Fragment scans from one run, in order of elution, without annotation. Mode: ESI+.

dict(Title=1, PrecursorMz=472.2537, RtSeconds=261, data=[(124.0756,148),(156.0588,92),(168.0643,185),(180.1015,1000),(181.1058,136),(226.0935,56),(303.1692,198),(304.1693,46),(329.1570,42),(345.1858,87),(346.1349,50),(347.1593,234),(351.1353,47),(470.1682,44),(470.2599,53)])

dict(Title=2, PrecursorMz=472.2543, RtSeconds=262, data=[(124.0755,108),(166.0852,66),(168.0621,52),(180.1013,1000),(181.1040,189),(218.0916,65),(252.0678,53),(303.1704,186),(304.1718,67),(347.1637,102),(348.1711,69),(437.1562,61)])

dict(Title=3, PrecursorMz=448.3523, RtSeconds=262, data=[(100.0757,38),(128.0702,102),(161.1335,52),(255.2126,36),(273.2213,52),(430.3317,1000),(431.3337,262),(432.3358,35)])

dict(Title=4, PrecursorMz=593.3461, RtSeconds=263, data=[(343.1655,666),(344.1720,1000),(345.1760,218),(346.1801,34),(468.2499,235),(469.2556,172),(470.2590,58),(591.3194,35)])

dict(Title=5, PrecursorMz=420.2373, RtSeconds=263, data=[(83.0866,30),(126.0905,43),(221.1056,54),(235.1219,104),(284.0161,39),(293.1353,35),(295.1432,1000),(296.1465,192)])

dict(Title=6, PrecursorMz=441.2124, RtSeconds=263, data=[(117.0330,80),(123.0787,39),(145.0274,366),(146.0333,105),(149.0598,38),(157.0211,33),(157.1010,33),(177.0536,1000),(178.0597,139),(179.0648,40),(180.1005,64),(181.0827,39),(207.0303,35),(265.1548,61),(336.2831,38)])

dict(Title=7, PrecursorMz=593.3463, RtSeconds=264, data=[(343.1652,755),(344.1724,1000),(345.1764,220),(346.1805,38),(468.2484,159),(469.2549,149),(470.2629,109),(591.3179,61)])

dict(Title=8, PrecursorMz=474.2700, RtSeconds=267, data=[(102.0614,48),(168.1018,101),(180.1013,1000),(181.1038,155),(210.9888,44),(269.1087,48),(346.1254,101)])

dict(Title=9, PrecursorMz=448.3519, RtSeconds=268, data=[(100.0749,47),(128.0699,310),(156.1000,40),(161.1313,55),(255.2091,59),(273.2213,40),(430.3304,1000),(431.3347,339),(432.3363,31)])

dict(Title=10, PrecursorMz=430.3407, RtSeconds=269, data=[(107.0843,104),(128.0694,1000),(129.0711,95),(156.0999,91),(161.1302,89),(255.2108,147),(273.2272,110)])

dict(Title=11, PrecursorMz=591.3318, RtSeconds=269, data=[(126.0906,61),(180.1021,39),(343.1653,166),(344.1730,183),(345.1809,470),(346.1839,51),(468.2471,45),(469.2585,31),(470.2649,1000),(471.2721,91)])

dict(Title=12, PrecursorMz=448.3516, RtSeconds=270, data=[(100.0756,41),(128.0697,302),(156.1013,38),(161.1291,33),(255.2104,65),(273.2216,96),(274.2249,34),(430.3314,1000),(431.3341,343),(432.3349,37)])

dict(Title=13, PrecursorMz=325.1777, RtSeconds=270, data=[(109.0442,1000),(116.0499,113),(121.0457,36),(166.0632,61),(220.0649,67),(221.0606,94),(222.0697,73),(227.0708,81),(234.0709,294),(235.0778,79),(236.0843,46),(238.0644,47),(242.0997,66),(246.0739,67),(247.0784,275),(261.0974,37),(262.1023,251),(263.1044,58)])

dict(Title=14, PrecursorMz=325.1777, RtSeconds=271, data=[(109.0445,1000),(110.0484,105),(116.0483,208),(121.0447,51),(156.0765,46),(166.0657,120),(215.0843,96),(218.0605,46),(220.0579,47),(221.0632,183),(227.0718,96),(234.0739,193),(235.0735,68),(242.0968,81),(246.0714,114),(247.0783,277),(261.0922,52),(262.1026,258)])

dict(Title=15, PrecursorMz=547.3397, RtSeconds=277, data=[(123.0827,49),(225.1389,65),(271.1440,172),(272.1522,260),(274.0796,41),(283.1443,55),(296.1394,44),(297.1582,397),(298.1669,1000),(299.1729,233),(389.0830,37),(406.2130,44),(420.2274,133),(421.2354,148),(422.2419,726),(423.2482,234),(424.2538,40),(463.2077,36)])

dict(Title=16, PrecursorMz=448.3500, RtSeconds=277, data=[(100.0762,136),(110.0691,84),(128.0703,327),(156.0776,74),(168.1015,62),(173.1304,64),(180.1026,112),(181.1185,68),(253.1850,58),(255.2078,111),(271.2024,54),(273.2255,71),(381.2851,104),(428.3168,696),(429.3177,212),(430.3320,1000),(431.3328,225),(432.3360,57)])

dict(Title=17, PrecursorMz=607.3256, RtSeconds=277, data=[(124.0736,46),(164.0705,36),(179.0795,40),(180.1012,1000),(181.1047,128),(182.0855,48),(217.1082,34),(255.1431,44),(303.1696,519),(304.1735,133),(315.1351,67),(317.1495,188),(318.1581,42),(330.0968,52),(466.2213,39),(482.2325,49),(537.2336,35),(605.3492,44)])

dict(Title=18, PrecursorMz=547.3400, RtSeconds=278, data=[(180.1020,58),(225.1360,66),(244.1555,38),(271.1414,69),(272.1492,420),(273.1556,69),(297.1605,350),(298.1674,1000),(299.1719,242),(301.1592,48),(406.2124,48),(420.2328,41),(421.2368,192),(422.2434,500),(423.2453,294),(424.2509,83),(494.0147,38),(545.3134,106)])

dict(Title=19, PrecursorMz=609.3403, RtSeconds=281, data=[(124.0718,58),(166.0844,56),(180.1025,1000),(181.1034,104),(303.1693,600),(304.1702,166),(317.1508,58),(347.1606,61),(357.1904,71),(359.1898,72),(482.2340,69),(484.2433,80)])

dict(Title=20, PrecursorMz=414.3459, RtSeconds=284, data=[(165.0651,1000),(166.0876,814)])

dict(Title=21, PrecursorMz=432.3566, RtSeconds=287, data=[(112.0732,185),(113.0804,51),(124.1113,52),(140.1059,48),(161.1309,99),(205.1144,46),(255.2097,58),(273.2168,122),(414.3357,1000),(415.3412,384),(430.3320,78)])

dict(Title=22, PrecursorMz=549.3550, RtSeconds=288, data=[(299.1751,1000),(300.1822,978),(301.1879,240),(302.1856,33),(424.2620,161),(425.2670,98),(426.2720,65),(547.3235,63)])

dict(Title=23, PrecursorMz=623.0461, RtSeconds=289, data=[(289.9465,41),(331.9548,59),(351.9585,41),(393.9705,169),(413.9759,133),(415.9743,105),(455.9886,168),(457.9830,55),(475.9955,147),(477.9885,315),(478.9925,52),(540.0071,1000),(541.0059,92),(558.0188,277)])

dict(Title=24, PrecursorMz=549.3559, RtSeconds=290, data=[(299.1763,637),(300.1826,1000),(301.1882,198),(424.2649,119),(425.2682,224)])

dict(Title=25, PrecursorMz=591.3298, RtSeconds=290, data=[(299.1426,258),(300.1393,78),(348.2092,35),(392.1983,37),(406.2086,52),(421.2329,53),(464.2150,186),(465.2270,42),(466.2337,1000),(467.2327,302),(468.2407,52)])

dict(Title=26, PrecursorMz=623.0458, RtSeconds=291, data=[(287.9492,41),(329.9547,46),(331.9550,61),(351.9561,56),(393.9699,144),(413.9751,92),(415.9730,127),(455.9878,123),(457.9857,57),(475.9929,163),(477.9885,369),(540.0060,1000),(541.0093,111),(558.0161,263)])

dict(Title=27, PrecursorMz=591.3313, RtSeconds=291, data=[(134.0989,32),(180.1018,53),(299.1415,364),(300.1373,48),(332.1109,38),(346.1898,62),(348.2025,87),(392.1962,40),(406.2085,87),(421.2390,99),(450.1508,48),(464.2179,272),(465.2220,200),(466.2334,1000),(467.2350,378),(468.1595,60),(468.2310,44),(589.3005,92)])

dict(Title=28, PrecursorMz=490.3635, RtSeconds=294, data=[(121.0625,78),(147.1171,56),(161.0961,74),(161.1318,210),(165.0907,55),(178.1228,63),(255.2098,232),(273.2211,648),(274.2229,100),(383.2939,376),(384.2987,119),(394.3111,55),(412.3185,382),(413.3215,98),(430.3312,1000),(431.3340,291),(472.3434,110),(473.3452,72)])

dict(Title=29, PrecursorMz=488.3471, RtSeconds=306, data=[(93.0679,92),(121.0642,134),(123.0407,68),(161.0932,65),(161.1311,333),(165.0899,96),(271.2052,675),(272.2087,285),(273.2122,82),(381.2776,243),(382.2827,143),(392.2945,111),(410.3066,290),(411.3106,106),(428.3164,1000),(429.3213,436),(430.3264,68),(470.3252,144)])

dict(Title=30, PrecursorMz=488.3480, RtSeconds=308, data=[(86.0613,85),(119.0854,153),(121.0636,129),(121.1010,75),(145.1004,108),(161.1311,454),(179.1077,110),(271.2048,940),(272.2083,251),(273.2257,102),(381.2776,423),(382.2794,95),(392.2969,88),(410.3067,488),(411.3087,274),(428.3144,1000),(429.3252,333),(470.3307,102)])

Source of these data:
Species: Homo sapiens
MS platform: maXis
Preparation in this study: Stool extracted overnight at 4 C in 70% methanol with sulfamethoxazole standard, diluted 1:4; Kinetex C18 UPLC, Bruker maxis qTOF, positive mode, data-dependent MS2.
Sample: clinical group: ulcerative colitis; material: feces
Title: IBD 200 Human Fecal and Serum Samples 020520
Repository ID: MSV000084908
